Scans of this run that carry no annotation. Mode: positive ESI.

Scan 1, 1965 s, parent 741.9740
mass/charge	Int.
618.8430	999
184.0261	696
509.8061	604
536.9401	509
410.7690	411
494.9500	341
468.0751	330
452.7030	301
425.7291	295
523.8000	268

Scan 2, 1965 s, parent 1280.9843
mass/charge	Int.
778.7430	999
654.6951	891
908.6301	400
655.3881	385
837.8091	344
634.4510	325
183.9891	295
996.5600	277
838.5690	275
779.6431	214

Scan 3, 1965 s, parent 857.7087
mass/charge	Int.
184.0670	999
184.9910	303
857.7190	118
186.0300	117
674.7001	77
146.9191	26
124.8760	21
798.7581	19
494.4261	18
87.0391	16

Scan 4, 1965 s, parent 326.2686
mass/charge	Int.
58.9141	999
242.0560	736
56.9620	460
88.0281	340
182.9940	300
117.0590	224
84.9601	214
120.9880	149
71.0431	148
284.2591	142

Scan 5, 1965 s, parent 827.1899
mass/charge	Int.
184.0120	999
654.5601	162
655.6030	135
779.6291	118
778.7430	100
86.0020	68
184.7841	49
632.8190	47
614.6591	44
511.1711	39

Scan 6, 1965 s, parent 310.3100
mass/charge	Int.
100.9331	999
58.9660	685
56.9590	357
97.0440	335
265.1251	317
68.9770	234
83.1061	212
60.0040	186
111.1050	181
142.0040	159

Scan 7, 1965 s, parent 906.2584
mass/charge	Int.
360.9980	999
358.9940	725
431.1291	606
359.9280	570
301.8730	490
354.9000	457
183.9790	331
149.0201	324
357.0110	316
355.2240	276

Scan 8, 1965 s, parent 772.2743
mass/charge	Int.
315.3441	999
184.0710	738
314.3690	679
592.5961	279
239.1580	265
146.9850	222
225.0450	219
716.5290	200
239.9960	187
221.1310	182

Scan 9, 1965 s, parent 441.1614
mass/charge	Int.
99.0071	999
352.1070	342
381.3701	202
356.7840	129
159.1420	118
181.0120	88
83.0761	87
356.3330	87
97.0920	85
152.9951	75

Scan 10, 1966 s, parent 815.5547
mass/charge	Int.
183.8660	999
264.2360	177
797.7320	119
614.7310	104
99.0650	52
97.9500	49
738.6820	35
95.1340	35
97.0810	27
632.6910	23

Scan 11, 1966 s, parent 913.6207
mass/charge	Int.
184.0820	999
284.0010	706
895.7360	422
104.0960	299
648.6450	279
86.0571	256
281.8640	124
307.9951	83
266.9471	73
836.9131	68

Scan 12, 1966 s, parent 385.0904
mass/charge	Int.
225.0871	999
356.7791	487
239.0580	476
221.0660	320
149.0450	175
226.9801	167
295.0750	141
99.0220	134
73.0031	133
91.0721	129

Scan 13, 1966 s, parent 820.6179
mass/charge	Int.
184.0141	999
185.0430	177
762.6060	136
638.6091	84
186.0381	61
86.1080	60
187.2090	34
125.0180	24
638.2960	15
371.4181	15

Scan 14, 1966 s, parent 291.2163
mass/charge	Int.
291.2151	999
120.9900	700
56.9911	541
196.9470	339
273.0880	307
95.1010	305
235.0970	299
135.0010	222
123.0141	217
160.9770	215

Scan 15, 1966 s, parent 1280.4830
mass/charge	Int.
104.1011	999
654.5930	930
655.5970	875
813.5500	460
607.9660	452
779.6270	444
635.5070	339
565.7650	298
564.7830	295
524.0781	290

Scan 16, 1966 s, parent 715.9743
mass/charge	Int.
386.7240	999
512.9160	959
184.0980	950
523.8141	681
608.0961	529
470.9231	513
443.7710	417
400.6931	402
565.9260	401
580.8020	386

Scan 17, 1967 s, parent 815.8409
mass/charge	Int.
183.8120	999
183.2130	292
86.9060	182
264.3271	104
99.9300	85
614.6680	69
98.0390	61
99.0651	54
126.0680	46
797.7230	32

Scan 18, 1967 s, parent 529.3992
mass/charge	Int.
184.0000	999
104.0751	624
184.9830	277
512.3621	205
105.0990	178
369.2080	116
86.0550	84
474.1530	38
127.1430	28
495.5190	26

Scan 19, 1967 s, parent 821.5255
mass/charge	Int.
184.0240	999
185.0490	282
762.6440	123
638.6290	110
186.0440	81
187.1280	61
86.1020	60
73.0911	21
188.0031	20
373.0150	18

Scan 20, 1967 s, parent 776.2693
mass/charge	Int.
184.0320	999
511.0080	889
716.0470	653
579.0421	606
426.8160	597
384.7730	526
542.8850	512
468.7610	497
514.8441	497
316.3170	433

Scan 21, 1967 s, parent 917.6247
mass/charge	Int.
635.4161	999
634.4171	224
576.3490	121
184.0730	60
86.0520	53
104.0561	50
258.9260	43
259.9110	37
873.6791	36
305.9370	34

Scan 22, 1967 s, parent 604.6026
mass/charge	Int.
264.3181	999
282.2650	159
252.2350	90
586.6070	73
95.1261	37
574.5170	35
81.0160	32
236.1750	28
136.9600	28
250.2510	25

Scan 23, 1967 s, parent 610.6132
mass/charge	Int.
592.6640	999
575.5220	96
337.1900	61
313.2631	59
270.2031	57
354.3500	49
384.8201	39
311.1530	38
427.0820	37
574.5710	33

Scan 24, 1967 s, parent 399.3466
mass/charge	Int.
249.1181	999
267.0660	908
88.0250	823
356.7090	764
57.0140	727
277.0540	706
372.8411	544
110.9750	454
101.0531	393
239.0690	362

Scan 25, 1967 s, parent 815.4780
mass/charge	Int.
183.9600	999
88.1190	234
798.7960	45
264.2880	34
615.6801	29
265.2721	22
185.9750	14
739.6960	11

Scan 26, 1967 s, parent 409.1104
mass/charge	Int.
270.9580	999
229.0020	906
56.9510	565
101.0451	341
97.0090	228
70.9140	213
273.1250	195
69.0461	187
219.0111	169
352.9650	165

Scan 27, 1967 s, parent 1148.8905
mass/charge	Int.
778.6810	999
654.4691	910
837.9010	352
838.5230	308
699.6380	280
760.2761	221
1112.7970	204
722.4241	186
632.8090	142
712.3970	141

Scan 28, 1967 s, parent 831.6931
mass/charge	Int.
184.0760	999
648.5260	176
831.6890	148
185.0070	119
86.0781	81
772.5430	39
146.9601	33
124.8850	29
647.6780	24
186.1171	22

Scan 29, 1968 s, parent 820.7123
mass/charge	Int.
184.1270	999
186.0440	314
185.0350	230
187.0141	82
86.0131	68
761.6750	35
124.9450	15
187.9070	13

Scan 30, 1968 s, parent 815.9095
mass/charge	Int.
183.8670	999
264.3260	94
614.7090	56
797.7570	50
98.1190	41
99.0000	38
85.8910	23
97.1180	19
95.8780	19
738.6860	15

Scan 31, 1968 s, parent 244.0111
mass/charge	Int.
54.9981	999
72.9901	254
159.9490	180
111.9620	75
215.9420	72
113.9751	65
129.9170	58
188.0640	55
85.0450	45
158.0000	44

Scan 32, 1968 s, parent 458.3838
mass/charge	Int.
126.9810	999
308.3830	736
203.0820	538
181.1120	434
152.9081	222
199.0550	212
88.0891	198
109.0341	180
315.3121	135
102.0901	112

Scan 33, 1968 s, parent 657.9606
mass/charge	Int.
535.9450	999
617.8260	867
508.8451	660
493.8590	575
451.7740	397
522.7950	299
409.8141	298
424.4921	293
466.5001	257
466.9750	227

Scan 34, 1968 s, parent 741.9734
mass/charge	Int.
184.0701	999
538.9200	702
511.8091	654
412.7070	377
621.0250	369
496.8871	369
620.6541	261
455.0060	231
469.6821	211
525.8890	172

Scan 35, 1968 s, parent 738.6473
mass/charge	Int.
184.0670	999
185.0201	210
599.5651	134
265.2690	128
264.3231	94
616.7970	86
86.0361	83
186.0280	76
266.2850	60
125.0611	50

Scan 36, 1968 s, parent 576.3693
mass/charge	Int.
476.2261	999
264.1501	753
377.4090	688
202.1790	605
284.2070	562
81.0790	495
558.2841	491
375.7600	475
94.9940	374
184.1420	374

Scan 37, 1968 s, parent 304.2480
mass/charge	Int.
111.0720	999
69.0620	427
99.1270	197
112.9710	113
215.2030	75
54.9590	66
199.1911	61
72.9810	57
287.2140	55
286.2700	45

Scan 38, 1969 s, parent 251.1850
mass/charge	Int.
58.9621	999
57.0260	501
196.1140	424
101.0321	347
235.0160	292
234.1190	216
224.0120	188
210.0981	151
149.9440	143
59.9330	142

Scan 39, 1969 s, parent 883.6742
mass/charge	Int.
184.0930	999
825.6520	178
184.9831	163
104.0771	144
86.0711	104
185.9030	92
779.6180	86
615.0470	83
559.3570	79
620.5380	67

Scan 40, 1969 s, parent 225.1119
mass/charge	Int.
54.9501	999
81.0480	326
104.9990	324
146.9720	62
95.1121	58
69.0171	51
57.0140	49
109.1430	31
207.1411	28
137.1491	28

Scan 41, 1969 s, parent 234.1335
mass/charge	Int.
173.0850	999
155.0220	879
217.2220	508
111.0460	452
216.8970	375
44.9330	196
199.1200	174
55.0241	171
129.0871	146
70.9990	130

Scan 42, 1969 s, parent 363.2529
mass/charge	Int.
148.9850	999
57.0160	553
251.0380	203
123.0661	94
194.9651	64
99.1150	51
109.1040	49
89.0220	43
54.9640	42
133.0471	39

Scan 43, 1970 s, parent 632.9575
mass/charge	Int.
614.7081	999
392.3971	314
266.3060	305
424.8940	163
264.2770	161
550.9280	142
508.8911	121
265.2701	92
523.7740	88
466.9041	88

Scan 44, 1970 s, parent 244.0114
mass/charge	Int.
54.9310	999
162.9510	892
161.0810	832
144.9090	603
99.0621	556
84.0320	495
216.8960	480
119.0570	444
111.0070	410
149.0720	337

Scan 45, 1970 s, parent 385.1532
mass/charge	Int.
227.0460	999
223.1030	313
224.9601	291
167.0230	260
148.9921	252
241.0761	222
91.0401	222
221.1131	217
301.1300	199
72.9280	160

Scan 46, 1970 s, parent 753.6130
mass/charge	Int.
183.9971	999
185.0650	258
186.0461	107
570.6011	44
86.1000	31
124.9761	13

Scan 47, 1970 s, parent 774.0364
mass/charge	Int.
314.3751	999
239.0440	143
184.1021	121
225.0650	86
299.0950	65
220.9250	57
149.0350	44
166.9590	41
221.2580	41
295.1451	40

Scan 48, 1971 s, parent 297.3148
mass/charge	Int.
226.9900	999
54.9620	516
224.9840	400
56.9340	350
81.0411	279
283.0020	278
91.0120	229
281.0580	209
85.0401	209
82.9940	201

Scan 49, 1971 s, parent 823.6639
mass/charge	Int.
184.0470	999
640.6660	680
764.6830	456
185.0360	162
86.0581	112
146.9140	49
765.1760	38
124.9890	25
210.0971	24
764.3110	14

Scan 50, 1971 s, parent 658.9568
mass/charge	Int.
616.9700	999
507.8611	716
534.9901	662
423.8300	458
450.9270	402
465.7841	344
574.9390	339
493.1770	263
426.8740	247
483.9391	220

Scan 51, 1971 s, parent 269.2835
mass/charge	Int.
99.0151	999
81.0511	67
56.9640	51
83.0761	48
69.0310	40
123.0650	33
71.0440	31
95.0191	28
212.9790	27
97.0731	27

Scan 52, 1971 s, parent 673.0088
mass/charge	Int.
549.0161	999
380.8340	594
183.8800	587
506.9600	578
506.6140	576
464.8170	481
326.1350	410
376.3050	399
476.8391	361
396.6931	358

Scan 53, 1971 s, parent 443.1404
mass/charge	Int.
203.1561	999
185.1340	307
139.0961	143
56.9501	70
121.1161	48
315.2550	32
149.1060	23
240.0300	21
203.8860	18
157.0650	15

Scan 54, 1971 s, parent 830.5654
mass/charge	Int.
184.0350	999
648.5900	487
772.5280	151
264.2880	126
185.0220	122
86.0370	105
147.0050	81
633.6930	68
186.1180	63
647.5210	57

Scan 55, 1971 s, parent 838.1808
mass/charge	Int.
656.6750	999
780.6390	772
183.9830	523
655.6351	363
779.6981	175
86.0780	132
654.6071	85
146.9940	63
185.0240	52
657.1690	48

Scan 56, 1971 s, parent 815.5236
mass/charge	Int.
184.0340	999
86.8620	460
87.9960	270
126.1500	122
264.2230	66
797.7820	58
614.7141	46
738.7430	16
100.0480	12

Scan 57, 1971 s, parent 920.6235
mass/charge	Int.
184.0141	999
635.4440	504
636.4830	435
634.5231	125
86.0850	123
305.7850	112
637.0500	98
577.4020	84
874.6160	68
749.8630	68

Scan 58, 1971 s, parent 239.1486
mass/charge	Int.
220.0381	999
237.0020	949
94.9211	710
107.1240	575
56.9961	553
68.9540	504
219.0650	497
59.0101	467
111.0370	428
191.1700	426

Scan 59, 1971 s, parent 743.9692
mass/charge	Int.
183.9861	999
286.3290	570
622.8480	195
540.8470	132
185.0691	106
498.8470	58
86.0200	53
513.5950	42
414.8170	40
456.8781	39

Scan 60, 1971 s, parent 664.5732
mass/charge	Int.
496.2840	999
552.3380	984
608.4280	498
495.3061	401
647.5800	265
551.3670	245
440.1890	147
395.3021	100
439.1340	100
498.8460	77

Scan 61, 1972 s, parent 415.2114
mass/charge	Int.
119.0770	999
120.0470	527
345.9051	134
255.1590	50
150.9851	48
72.9631	38
71.0631	33
362.9331	32
398.3730	31
345.2511	31

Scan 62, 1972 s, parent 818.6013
mass/charge	Int.
184.0430	999
185.0480	371
186.0630	246
187.0630	28
124.9950	21
87.1080	16

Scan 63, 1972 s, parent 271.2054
mass/charge	Int.
229.0380	999
142.0680	743
88.0900	585
109.0911	536
56.9580	406
147.0661	389
130.0890	371
54.9410	343
95.1331	319
215.0321	311

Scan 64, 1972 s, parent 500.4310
mass/charge	Int.
74.0360	999
203.1440	207
58.9931	67
444.2860	61
443.2160	50
416.7500	47
86.1081	43
185.1460	39
380.2461	33
69.0250	27

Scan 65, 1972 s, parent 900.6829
mass/charge	Int.
184.0551	999
841.6561	782
900.6810	382
717.5260	251
86.0980	189
717.8570	183
146.9090	130
695.5860	82
616.7061	59
125.1220	52

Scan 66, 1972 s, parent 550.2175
mass/charge	Int.
384.8470	999
426.8750	780
468.8760	415
356.8970	227
239.0940	153
300.0840	135
241.0270	129
240.0701	119
227.0690	105
383.6550	102

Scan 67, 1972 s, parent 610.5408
mass/charge	Int.
592.6351	999
355.1210	370
575.4830	182
337.2860	125
299.0560	117
284.9880	102
95.0640	97
339.3600	96
221.0500	69
239.0470	68

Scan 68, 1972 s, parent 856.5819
mass/charge	Int.
184.1190	999
673.5480	316
797.5281	166
185.0441	122
86.0250	86
186.0820	49
146.9440	45
651.5760	44
502.4630	23
674.0450	21

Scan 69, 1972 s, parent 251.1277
mass/charge	Int.
58.9800	999
149.0140	280
99.0171	186
56.9250	127
94.9790	106
233.1490	86
119.9871	85
152.9840	79
175.0820	40
81.0220	36

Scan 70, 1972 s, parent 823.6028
mass/charge	Int.
184.0540	999
641.6680	248
765.6950	245
86.0990	77
185.1320	51
163.0151	30
640.6151	24
124.9931	17
410.7840	11

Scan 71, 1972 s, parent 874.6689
mass/charge	Int.
184.0500	999
314.2860	260
815.7450	89
184.9081	52
635.4761	49
691.7840	48
86.0060	45
186.0451	36
576.2630	31
104.0751	31

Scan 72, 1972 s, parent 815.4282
mass/charge	Int.
183.9300	999
797.7590	25
264.2631	24
614.6541	17

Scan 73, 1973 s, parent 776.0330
mass/charge	Int.
510.9250	999
716.0410	601
514.8000	555
468.8810	551
426.7380	500
542.9310	479
483.8990	416
384.7640	413
578.9500	390
605.9840	384

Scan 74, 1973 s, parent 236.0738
mass/charge	Int.
219.0381	999
140.9371	516
95.0670	494
57.0390	381
180.0721	307
104.0871	175
76.9751	120
55.9931	109
179.1390	99
105.0360	97

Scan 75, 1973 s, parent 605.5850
mass/charge	Int.
299.2730	999
346.3010	999
570.6210	877
95.0400	271
71.0390	164
81.0570	140
83.0881	129
97.0710	127
265.2370	123
85.0611	100

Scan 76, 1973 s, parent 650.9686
mass/charge	Int.
265.2560	999
264.2151	873
551.0510	575
266.2910	367
466.8940	272
382.7870	264
632.6041	242
481.8640	233
283.3050	180
509.0891	157

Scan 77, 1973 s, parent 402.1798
mass/charge	Int.
99.0400	999
225.0851	591
226.1090	525
296.1030	461
171.0690	346
222.1100	330
100.0590	326
239.9900	308
239.0100	241
221.0730	198

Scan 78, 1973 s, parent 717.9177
mass/charge	Int.
184.0450	999
513.0210	747
470.7500	587
523.7291	494
580.9760	474
607.9870	439
428.7180	381
443.7650	264
566.0480	232
495.8800	226

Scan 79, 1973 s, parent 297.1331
mass/charge	Int.
226.9890	999
225.0710	370
90.9620	351
54.9310	273
56.9980	260
282.8850	241
228.9661	219
81.0210	183
226.0980	163
281.1850	159

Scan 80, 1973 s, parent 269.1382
mass/charge	Int.
99.0360	999
100.0490	673
54.9670	381
56.9510	341
71.0701	257
158.1690	189
228.0741	138
200.1450	115
85.0080	113
154.1031	82

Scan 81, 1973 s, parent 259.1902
mass/charge	Int.
122.9631	999
129.0210	831
217.0531	735
56.9901	694
101.0110	559
175.0621	418
199.1181	362
109.1030	347
161.0471	337
99.1001	312

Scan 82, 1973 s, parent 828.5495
mass/charge	Int.
264.2371	999
184.1071	901
630.6950	463
645.5490	238
648.6721	181
252.2350	178
769.6140	91
618.7291	84
86.0861	73
282.1540	70

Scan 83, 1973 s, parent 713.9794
mass/charge	Int.
425.8620	999
509.9390	973
383.8900	869
578.0220	854
541.9330	812
605.0040	478
482.8350	415
467.8060	413
513.7900	405
590.9510	397

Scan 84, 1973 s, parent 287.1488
mass/charge	Int.
99.0670	999
111.1291	696
69.0321	595
109.0660	293
54.9460	291
81.0030	285
56.9501	261
149.1030	234
83.0021	231
213.2030	221

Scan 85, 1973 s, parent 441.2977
mass/charge	Int.
99.0620	999
352.1710	318
381.3151	279
158.9890	226
181.0101	159
95.1280	145
351.8220	125
315.1820	107
56.9320	106
265.2580	96

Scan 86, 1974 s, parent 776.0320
mass/charge	Int.
511.9360	999
606.9531	517
717.0040	492
427.8740	440
469.9030	438
515.9100	339
553.9611	336
543.9780	329
542.8821	322
760.3280	320

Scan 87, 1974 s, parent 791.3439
mass/charge	Int.
184.1210	999
315.1620	111
775.4590	75
733.5610	51
85.9750	48
185.0250	37
609.4920	23
651.5831	19
264.1641	17
121.1070	15

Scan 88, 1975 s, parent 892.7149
mass/charge	Int.
184.0990	999
709.7310	768
833.6300	470
147.0081	338
892.7220	274
687.7800	255
86.1140	191
149.0640	31
125.0170	29
524.1770	27

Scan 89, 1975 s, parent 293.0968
mass/charge	Int.
123.0201	999
101.0691	826
149.0340	302
196.9900	137
56.9680	99
95.0720	94
58.9711	82
121.0101	79
237.1260	78
81.0360	76

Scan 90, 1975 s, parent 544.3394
mass/charge	Int.
184.0791	999
104.0521	591
485.2691	249
526.2991	147
383.3210	129
86.0960	86
355.2030	78
447.0780	67
123.0950	59
491.4560	55

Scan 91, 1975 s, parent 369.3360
mass/charge	Int.
299.0031	999
149.0240	918
167.0771	729
327.0100	386
281.0800	180
161.0480	105
147.1091	91
225.0490	78
109.1350	72
81.0481	72

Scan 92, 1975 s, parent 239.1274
mass/charge	Int.
221.0260	999
91.0340	629
56.9790	387
44.9131	354
73.0800	348
123.0850	296
95.1250	292
104.9660	280
89.0061	275
54.9560	184

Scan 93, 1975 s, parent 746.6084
mass/charge	Int.
184.0950	999
185.0470	156
623.5090	76
264.2690	70
146.9321	43
601.5350	42
287.2201	28
630.6040	27
286.2850	20
612.5890	17

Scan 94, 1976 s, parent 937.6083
mass/charge	Int.
306.0161	999
937.6151	161
104.1371	141
760.5560	71
819.7590	63
146.9190	40
919.6850	37
205.9360	34
760.9090	33
184.0240	30

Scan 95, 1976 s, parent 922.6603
mass/charge	Int.
654.6461	999
778.6511	959
837.7880	849
184.1250	390
85.9830	135
779.2831	81
146.9670	67
183.7990	65
670.7021	45
838.8151	45

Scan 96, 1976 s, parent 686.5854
mass/charge	Int.
571.5670	999
523.5571	461
413.2900	255
537.3080	176
668.3541	145
95.1031	140
668.8250	129
101.9161	117
354.7920	116
651.5650	111

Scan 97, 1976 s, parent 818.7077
mass/charge	Int.
184.1151	999
185.0811	329
186.0831	219
759.4980	44
86.0190	43
125.0130	23
186.9730	21
635.6321	20
87.0440	18

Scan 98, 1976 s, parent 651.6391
mass/charge	Int.
265.2480	999
266.3050	708
264.2631	585
633.6661	315
551.9800	251
267.2990	143
509.7740	136
615.6150	133
467.8620	117
253.2640	109

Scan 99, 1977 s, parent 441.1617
mass/charge	Int.
99.0431	999
351.9490	167
352.2560	165
159.0790	101
381.3180	92
370.7720	56
385.3730	53
315.1781	50
109.1240	33
357.1320	32

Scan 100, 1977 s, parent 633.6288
mass/charge	Int.
265.3021	999
266.2410	696
264.3010	537
615.6430	235
267.2960	194
283.2480	147
284.3050	123
551.9560	101
253.2430	89
425.9320	52

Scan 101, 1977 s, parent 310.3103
mass/charge	Int.
101.0090	999
58.9431	659
68.9660	423
97.0890	361
56.9270	357
83.0430	321
123.0430	235
59.9150	229
71.0301	204
265.2390	194

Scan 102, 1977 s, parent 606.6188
mass/charge	Int.
266.3110	999
588.6440	694
346.3150	242
347.3940	240
571.4901	220
300.2300	194
299.2230	162
284.3350	152
97.1000	81
83.1061	73

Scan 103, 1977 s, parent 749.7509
mass/charge	Int.
184.1100	999
264.2231	555
625.5750	456
146.9780	251
630.6780	234
185.0470	182
282.2691	85
603.5131	77
86.1070	56
265.1560	50

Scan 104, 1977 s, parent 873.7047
mass/charge	Int.
184.0500	999
185.0901	337
186.0530	190
86.0281	75
671.4930	31
125.0620	31
265.1850	30
187.0860	26
690.8260	20
814.4611	19

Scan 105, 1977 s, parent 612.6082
mass/charge	Int.
264.2830	999
265.2240	806
578.5950	28
508.0100	23
381.8781	19
501.3320	14
423.8300	13
353.8151	12
314.2000	11
340.3840	11

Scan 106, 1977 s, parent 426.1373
mass/charge	Int.
355.9720	999
383.8840	399
228.9811	363
101.1010	318
271.0891	196
355.1510	195
408.2510	167
369.3980	135
184.0620	130
397.7551	124

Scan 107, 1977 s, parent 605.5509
mass/charge	Int.
346.3170	999
299.2560	937
570.5850	787
95.0281	168
97.0930	111
83.0211	107
109.0111	87
85.1180	80
71.0341	72
68.9490	70

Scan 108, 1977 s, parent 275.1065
mass/charge	Int.
105.0290	999
197.0150	603
257.1720	413
123.0680	333
148.9070	176
165.0430	145
215.2131	144
109.1211	142
120.9730	135
134.9561	129

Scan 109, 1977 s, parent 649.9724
mass/charge	Int.
264.2210	999
265.2751	821
631.6590	213
282.3060	140
252.3020	113
283.2690	112
613.6710	81
253.2150	79
601.7031	32
264.7231	18

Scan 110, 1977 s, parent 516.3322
mass/charge	Int.
102.1281	999
119.0750	481
355.3550	373
516.3390	340
460.3791	148
327.2270	143
127.1000	133
85.0140	93
88.0020	79
135.1251	67

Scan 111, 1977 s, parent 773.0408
mass/charge	Int.
239.1030	999
225.0291	762
221.0780	516
295.1211	445
299.1040	430
240.1020	427
184.0630	403
222.0420	373
300.0120	302
226.1220	289

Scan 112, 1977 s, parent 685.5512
mass/charge	Int.
570.5720	999
360.1100	176
355.2000	127
358.8790	92
429.1060	89
221.0371	88
184.1070	83
570.0341	80
356.1220	79
202.1371	71

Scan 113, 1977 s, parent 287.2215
mass/charge	Int.
98.9820	999
69.0061	534
269.2020	520
111.0421	481
161.0800	360
135.0350	272
57.0031	226
62.9551	226
124.9861	223
71.0600	195

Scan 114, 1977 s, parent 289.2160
mass/charge	Int.
289.2120	999
98.9940	656
271.2671	286
56.9680	264
120.9980	228
229.0250	219
109.0570	186
135.0611	170
81.0620	159
163.1700	137

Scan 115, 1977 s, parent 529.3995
mass/charge	Int.
184.0650	999
104.0991	669
511.4730	187
102.0910	80
86.0830	53
346.3951	27
258.0080	26
103.1041	15
473.3010	14
258.3220	13

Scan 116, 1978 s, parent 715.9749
mass/charge	Int.
426.8621	999
510.9101	939
468.9481	864
384.7990	802
578.9060	613
441.9010	439
483.8500	413
514.8580	392
543.0071	381
606.0430	371

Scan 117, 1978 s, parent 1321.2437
mass/charge	Int.
671.6840	999
672.6580	820
673.6011	508
670.7200	389
778.6150	27
776.8240	20
674.0610	19
709.4040	19
323.8790	17
728.9810	15

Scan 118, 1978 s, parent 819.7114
mass/charge	Int.
184.0780	999
185.1190	285
186.1130	238
760.6880	213
86.0611	76
636.6470	72
187.0180	46
86.9830	33
636.3130	32
146.9910	25

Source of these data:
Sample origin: Homo sapiens
Acquired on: Orbitrap Eclipse
Run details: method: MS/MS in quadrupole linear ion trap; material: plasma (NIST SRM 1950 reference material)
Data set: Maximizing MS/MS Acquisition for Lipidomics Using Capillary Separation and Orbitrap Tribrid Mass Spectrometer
